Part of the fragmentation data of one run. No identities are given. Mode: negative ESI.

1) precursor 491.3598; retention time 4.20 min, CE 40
++++ > 50 %: 72.9513; 84.0792; 301.7841; 350.9314

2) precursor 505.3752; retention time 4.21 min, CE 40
++++ > 50 %: 59.0125 | ++ 5–20 %: 301.8091; 445.3528

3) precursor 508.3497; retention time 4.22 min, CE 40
++++ > 50 %: 61.9871; 301.7712 | +++ 20–50 %: 59.0128; 301.8127 | ++ 5–20 %: 66.0189; 107.1029; 293.0973; 331.7601

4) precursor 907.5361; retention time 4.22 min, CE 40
++++ > 50 %: 78.9579; 907.5369 | +++ 20–50 %: 241.0120; 281.2500; 301.7863 | ++ 5–20 %: 96.9685; 149.0874; 164.1164; 498.8392; 630.8557

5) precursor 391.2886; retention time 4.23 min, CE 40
++++ > 50 %: 59.0126 | ++ 5–20 %: 301.8058

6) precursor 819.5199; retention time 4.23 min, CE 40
++++ > 50 %: 281.2477; 327.2336 | +++ 20–50 %: 78.9579; 819.5139 | ++ 5–20 %: 157.0228; 162.9695; 200.8217; 279.2335; 283.2423; 301.7783; 303.2371; 305.2498; 374.3115; 433.7339

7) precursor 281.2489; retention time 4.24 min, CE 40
++++ > 50 %: 281.2486

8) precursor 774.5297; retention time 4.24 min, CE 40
++++ > 50 %: 339.3264; 664.3065 | +++ 20–50 %: 280.2368; 774.5238 | ++ 5–20 %: 61.9873; 232.0874; 279.2354; 281.2459; 282.2516; 283.2553; 301.8054; 326.3919; 588.5750; 634.4702

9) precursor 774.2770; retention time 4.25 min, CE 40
++++ > 50 %: 339.3268; 664.3093 | ++ 5–20 %: 61.9873; 279.2333; 280.2371; 281.2442; 282.2511; 301.7919; 339.2810 | + ≤ 5 %: 283.2586; 442.4703; 541.8401

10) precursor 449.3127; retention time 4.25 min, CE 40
++++ > 50 %: 301.7859 | +++ 20–50 %: 125.8914; 127.9209; 393.7948

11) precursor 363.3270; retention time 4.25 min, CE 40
++++ > 50 %: 363.3272 | + ≤ 5 %: 68.0607; 218.9917; 301.8027

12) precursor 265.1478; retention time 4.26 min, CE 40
++++ > 50 %: 96.9590; 265.1480 | + ≤ 5 %: 56.8292; 122.6919; 133.5674; 242.6289

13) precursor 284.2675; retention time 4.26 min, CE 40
++++ > 50 %: 284.2678 | + ≤ 5 %: 50.0211; 118.8410; 252.7791; 263.9135; 263.9477

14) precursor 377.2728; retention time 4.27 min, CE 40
++++ > 50 %: 301.7701; 301.8100 | +++ 20–50 %: 62.9781; 147.8853; 178.0375

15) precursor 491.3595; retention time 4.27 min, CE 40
++++ > 50 %: 301.7982 | +++ 20–50 %: 189.9080; 205.8590; 429.1016

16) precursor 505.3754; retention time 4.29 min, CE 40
++++ > 50 %: 59.0126 | ++ 5–20 %: 301.7793; 445.3547

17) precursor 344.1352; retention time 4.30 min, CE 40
++++ > 50 %: 109.0380; 218.9545; 301.7898 | +++ 20–50 %: 133.9282

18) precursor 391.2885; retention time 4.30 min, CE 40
++++ > 50 %: 59.0126 | ++ 5–20 %: 301.7918

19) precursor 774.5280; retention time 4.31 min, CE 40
++++ > 50 %: 301.8061; 311.9749 | +++ 20–50 %: 61.9872; 200.1326; 279.2318; 280.2386; 281.2469; 282.2522; 301.7632; 339.3247; 432.6834; 539.5811; 664.3031; 774.5338

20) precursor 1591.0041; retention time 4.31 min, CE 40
++++ > 50 %: 857.5202 | +++ 20–50 %: 255.2328 | ++ 5–20 %: 152.9955; 241.0128; 281.2502; 303.2328; 834.5281 | + ≤ 5 %: 833.5146; 835.5337

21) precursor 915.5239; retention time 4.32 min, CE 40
++++ > 50 %: 78.9581; 833.5237 | +++ 20–50 %: 253.2171; 281.2490; 301.7946 | ++ 5–20 %: 87.0513; 99.0087; 359.9664; 725.6895

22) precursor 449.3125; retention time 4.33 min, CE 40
++++ > 50 %: 301.7961 | +++ 20–50 %: 61.9469; 89.1016; 223.1744; 262.2563; 312.1324; 315.2751

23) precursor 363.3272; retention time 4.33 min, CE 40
++++ > 50 %: 363.3271 | ++ 5–20 %: 301.7776 | + ≤ 5 %: 80.0436; 131.9508; 199.2232; 228.1310

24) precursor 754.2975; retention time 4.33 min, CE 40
++++ > 50 %: 68.9945; 112.9845 | +++ 20–50 %: 78.9580; 118.9917 | ++ 5–20 %: 70.8913; 107.9434; 152.9951; 162.9816; 255.2324; 333.2670; 387.6850

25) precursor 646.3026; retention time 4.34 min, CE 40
++++ > 50 %: 68.9947; 112.9846 | +++ 20–50 %: 301.7804 | ++ 5–20 %: 56.9278; 70.9100; 196.7954; 199.9229; 253.7956; 256.8704; 394.9026; 634.6613

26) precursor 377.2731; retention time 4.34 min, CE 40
++++ > 50 %: 301.7903 | +++ 20–50 %: 103.7480; 104.2421; 107.4466 | ++ 5–20 %: 79.8684; 103.5130; 258.3481

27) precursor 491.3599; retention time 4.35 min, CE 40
++++ > 50 %: 301.7808 | +++ 20–50 %: 101.0801; 287.1742; 361.1474

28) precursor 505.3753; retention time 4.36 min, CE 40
++++ > 50 %: 59.0126 | ++ 5–20 %: 301.7868; 445.3557

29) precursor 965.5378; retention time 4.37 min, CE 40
++++ > 50 %: 883.5343 | +++ 20–50 %: 78.9579; 281.2492; 301.8017 | ++ 5–20 %: 152.9947; 241.0114; 277.3407; 351.9493

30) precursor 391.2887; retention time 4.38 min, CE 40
++++ > 50 %: 59.0125 | ++ 5–20 %: 301.7897

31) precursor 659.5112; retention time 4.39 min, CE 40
++++ > 50 %: 78.9578; 659.5137 | +++ 20–50 %: 168.0424 | + ≤ 5 %: 301.7825

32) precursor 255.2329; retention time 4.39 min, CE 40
++++ > 50 %: 255.2328 | + ≤ 5 %: 63.8104

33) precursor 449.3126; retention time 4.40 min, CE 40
++++ > 50 %: 301.7681; 301.8101 | +++ 20–50 %: 51.9062; 109.0645; 121.0505; 157.0947; 276.8861; 330.7693; 439.1316

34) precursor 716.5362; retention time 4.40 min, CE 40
++++ > 50 %: 78.9580; 659.5125 | +++ 20–50 %: 168.0429; 301.7728; 301.8162 | ++ 5–20 %: 147.8714; 253.2193; 493.1948

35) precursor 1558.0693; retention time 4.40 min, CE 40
++++ > 50 %: 883.5368; 884.5385 | +++ 20–50 %: 281.2490 | ++ 5–20 %: 152.9952; 223.0008; 241.0119; 282.2518; 303.2340 | + ≤ 5 %: 301.7780

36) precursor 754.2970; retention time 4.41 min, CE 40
++++ > 50 %: 118.9914 | +++ 20–50 %: 162.9813 | ++ 5–20 %: 78.9580; 168.9887; 301.7771; 301.8185; 312.2915 | + ≤ 5 %: 68.9949; 152.9950; 726.1509

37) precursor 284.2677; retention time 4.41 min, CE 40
++++ > 50 %: 284.2677 | + ≤ 5 %: 63.4402; 82.2303; 115.5240; 180.6869; 191.6411; 204.4053; 204.9456; 236.4508

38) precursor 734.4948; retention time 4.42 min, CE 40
++++ > 50 %: 78.9578; 660.5169 | +++ 20–50 %: 168.0423 | ++ 5–20 %: 59.0126; 659.5140 | + ≤ 5 %: 647.4580

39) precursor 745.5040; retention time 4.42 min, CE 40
++++ > 50 %: 281.2487; 745.5079 | +++ 20–50 %: 253.2178 | ++ 5–20 %: 78.9579; 127.8372; 152.9946; 190.1299; 275.8289; 301.7875; 525.3363 | + ≤ 5 %: 65.0757; 96.9689

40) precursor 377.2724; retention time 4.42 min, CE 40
++++ > 50 %: 301.7910 | +++ 20–50 %: 60.2852; 68.9528; 72.1674; 93.6478; 95.6500; 99.7245; 159.7130; 183.7437; 230.2120

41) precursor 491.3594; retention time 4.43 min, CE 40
++++ > 50 %: 301.7791 | +++ 20–50 %: 223.8945; 230.1178; 373.3620

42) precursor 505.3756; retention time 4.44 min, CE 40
++++ > 50 %: 59.0125 | ++ 5–20 %: 301.7793; 445.3533

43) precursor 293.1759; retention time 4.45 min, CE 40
++++ > 50 %: 193.1587; 220.1462; 221.1540; 236.1049; 293.1765 | +++ 20–50 %: 136.0883; 192.1147 | ++ 5–20 %: 96.9590; 177.0922; 205.1229; 249.1857 | + ≤ 5 %: 71.0125; 236.1298

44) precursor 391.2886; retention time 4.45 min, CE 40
++++ > 50 %: 59.0125 | ++ 5–20 %: 301.8120 | + ≤ 5 %: 301.7719

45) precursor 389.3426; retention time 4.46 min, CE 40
++++ > 50 %: 389.3422 | ++ 5–20 %: 59.0126; 81.9920; 151.0661; 268.1939; 301.7819; 301.8919; 303.6976; 339.9755

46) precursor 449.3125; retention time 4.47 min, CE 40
++++ > 50 %: 301.8038 | +++ 20–50 %: 108.0532; 110.6158; 137.6339; 146.6176; 151.9849

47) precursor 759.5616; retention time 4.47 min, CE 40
++++ > 50 %: 78.9578 | +++ 20–50 %: 152.9948; 281.2487; 282.2521; 672.4694; 685.5288 | ++ 5–20 %: 96.9683; 168.0424; 253.2174; 254.2201; 255.2332; 267.2323; 417.2426; 418.2438

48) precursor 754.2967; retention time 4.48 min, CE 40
++++ > 50 %: 168.9886; 312.2902 | +++ 20–50 %: 212.9790; 301.8069 | ++ 5–20 %: 59.0129; 108.0154; 206.0221; 312.2550; 330.2772; 437.0454

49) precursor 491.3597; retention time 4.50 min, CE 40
++++ > 50 %: 51.2553; 58.0638; 71.7290; 133.1152; 134.5719; 137.1826; 173.7085; 185.4376

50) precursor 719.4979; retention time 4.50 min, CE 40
++++ > 50 %: 78.9576; 227.2005; 253.2179; 255.2325; 719.4908 | +++ 20–50 %: 301.7743; 659.5155; 662.4811 | ++ 5–20 %: 53.9274; 111.8419; 152.9947; 168.0423; 301.8156; 668.0595

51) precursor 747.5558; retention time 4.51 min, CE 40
++++ > 50 %: 255.2329; 281.2486 | ++ 5–20 %: 78.9578; 152.9952; 687.5349

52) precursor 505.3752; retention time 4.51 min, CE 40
++++ > 50 %: 59.0126 | ++ 5–20 %: 445.3529

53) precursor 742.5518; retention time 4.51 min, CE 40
++++ > 50 %: 78.9578; 685.5303 | +++ 20–50 %: 168.0423; 301.8028

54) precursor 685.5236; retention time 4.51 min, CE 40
++++ > 50 %: 78.9578; 685.5288 | +++ 20–50 %: 168.0422

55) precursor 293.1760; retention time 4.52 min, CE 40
++++ > 50 %: 221.1542; 236.1053 | +++ 20–50 %: 136.0883; 192.1149; 193.1591; 220.1460; 249.1867; 293.1770 | ++ 5–20 %: 71.0129; 96.9590 | + ≤ 5 %: 177.0930

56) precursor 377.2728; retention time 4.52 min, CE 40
++++ > 50 %: 62.0548; 114.0553; 200.1873; 242.1394; 274.0496; 301.7819

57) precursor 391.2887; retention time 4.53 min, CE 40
++++ > 50 %: 59.0125 | ++ 5–20 %: 301.7950

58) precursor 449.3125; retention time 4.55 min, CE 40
++++ > 50 %: 301.7933 | +++ 20–50 %: 127.9660; 139.1729; 185.0960; 195.9260; 199.0208

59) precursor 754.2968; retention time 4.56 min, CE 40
++++ > 50 %: 312.2909 | ++ 5–20 %: 78.9579; 114.9984; 218.9854 | + ≤ 5 %: 94.9928; 301.7956

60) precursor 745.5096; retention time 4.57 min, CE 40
++++ > 50 %: 78.9578; 685.5294 | +++ 20–50 %: 168.0422; 253.2169 | ++ 5–20 %: 152.9955; 227.2008; 281.2492; 301.8018; 688.4919; 745.5059 | + ≤ 5 %: 61.9870

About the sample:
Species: Homo sapiens
Mass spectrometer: Thermo Q Exactive HF hybrid Orbitrap
Preparation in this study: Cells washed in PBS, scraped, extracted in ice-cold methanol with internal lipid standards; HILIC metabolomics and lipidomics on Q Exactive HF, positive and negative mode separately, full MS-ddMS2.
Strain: A549
Time: 4 days
Treatment: mock infection (DMEM only)
Material: A549 cells
Dataset: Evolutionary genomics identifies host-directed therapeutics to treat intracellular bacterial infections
